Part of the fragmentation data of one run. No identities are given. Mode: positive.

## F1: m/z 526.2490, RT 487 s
526.2493 = 100 | 104.1070 = 17 | 184.0731 = 15 | 105.1105 = 9 | 124.9997 = 7 | 86.0963 = 7 | 57.0702 = 6 | 159.8628 = 6
243.2522 = 6 | 461.4936 = 6 | 137.0774 = 6 | 85.9132 = 6 | 182.9437 = 6 | 107.1385 = 6 | 90.9716 = 5

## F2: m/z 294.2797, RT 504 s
294.2791 = 100 | 157.0499 = 14 | 98.0602 = 12 | 203.0919 = 10 | 141.8642 = 6 | 55.0545 = 5 | 91.9889 = 5 | 142.0819 = 5
85.9438 = 5

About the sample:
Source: Mus musculus
MS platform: Q Exactive
This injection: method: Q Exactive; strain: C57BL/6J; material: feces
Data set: Hyperglycemic Gut Antibiotic Resilience
